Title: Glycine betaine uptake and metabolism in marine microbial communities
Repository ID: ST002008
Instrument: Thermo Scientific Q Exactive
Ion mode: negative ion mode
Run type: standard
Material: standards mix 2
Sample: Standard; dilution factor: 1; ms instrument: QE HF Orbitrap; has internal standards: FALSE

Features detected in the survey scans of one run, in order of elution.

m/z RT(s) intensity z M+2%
149.046 834 1.6e5 - -
88.987 835 4.4e5 - -
263.476 835 1.3e5 - -
72.008 835 1.1e5 - -
85.028 836 1.3e5 - -
158.934 838 1.0e5 - -
60.870 839 8.0e5 - -
61.115 839 8.0e5 - -
171.138 842 1.4e5 - -
88.003 843 1.7e5 - -
61.009 843 1.5e5 - -
191.019 844 6.0e5 - -
105.935 844 1.3e5 - -
149.008 844 8.1e4 - -
131.035 845 5.1e5 - -
92.024 845 4.3e5 - -
189.078 845 2.7e5 - -
212.989 845 1.3e5 - -
89.023 845 1.3e5 - -
305.069 849 3.3e5 - -
95.979 849 1.1e5 - -
611.145 850 8.2e5 1 -
131.035 851 4.7e5 - -
107.024 851 2.3e5 - -
527.959 851 9.6e4 - -
145.051 854 7.8e5 - -
65.013 854 7.2e5 - -
120.056 854 4.9e5 - -
136.051 854 4.9e5 - -
148.051 854 4.0e5 - -
130.040 854 3.7e5 - -
163.062 854 3.6e5 - -
186.078 854 3.4e5 - -
133.051 854 2.9e5 - -
147.067 854 2.4e5 - -
99.019 854 2.4e5 - -
61.005 854 2.1e5 - -
138.066 854 1.9e5 - -
96.969 854 1.6e5 - -
60.976 854 1.4e5 - -
92.049 855 2.1e5 - -
138.019 855 1.3e5 - -
100.003 858 1.0e5 - -
162.959 860 9.5e4 - -
560.876 861 1.1e5 - -
145.051 862 7.7e5 - -
91.029 862 7.6e5 - -
65.013 862 5.6e5 - -
68.013 862 5.3e5 - -
92.024 862 4.7e5 - -
136.051 862 4.6e5 - -
148.051 862 4.5e5 - -
175.062 862 3.4e5 - -
95.024 862 3.3e5 - -
124.051 862 2.8e5 - -
108.019 862 1.9e5 - -
72.008 862 1.5e5 - -
121.040 862 1.4e5 - -
100.039 862 1.3e5 - -
107.024 863 1.4e5 - -
123.901 864 1.4e5 - -
100.984 866 3.2e5 - -
280.906 866 1.4e5 - -
222.915 866 9.3e4 - -
105.935 868 1.2e5 - -
118.941 868 1.0e5 - -
130.040 870 4.3e5 - -
157.051 870 3.3e5 - -
171.067 870 3.3e5 - -
189.078 870 1.7e5 - -
138.019 871 1.3e5 - -
85.028 874 1.2e5 - -
87.019 875 1.7e5 - -
213.073 877 1.4e5 - -
61.017 878 7.2e5 - -
60.870 878 7.0e5 - -
116.933 878 1.0e5 - -
61.027 879 2.9e5 - -
227.867 879 1.9e5 - -
246.930 880 2.3e5 - -
227.872 880 2.1e5 - -
162.959 880 1.0e5 - -
114.019 882 1.8e5 - -
91.029 883 8.4e5 - -
148.051 883 6.8e5 - -
131.035 883 6.4e5 - -
163.062 883 6.2e5 - -
92.024 883 5.8e5 - -
122.035 883 5.6e5 - -
134.035 883 5.1e5 - -
120.056 883 5.1e5 - -
159.067 883 4.7e5 - -
66.009 883 4.7e5 - -
136.051 883 4.7e5 - -
130.040 883 4.6e5 - -
171.067 883 4.2e5 - -
133.051 883 3.9e5 - -
175.062 883 3.3e5 - -
108.019 883 3.1e5 - -
97.040 883 2.3e5 - -
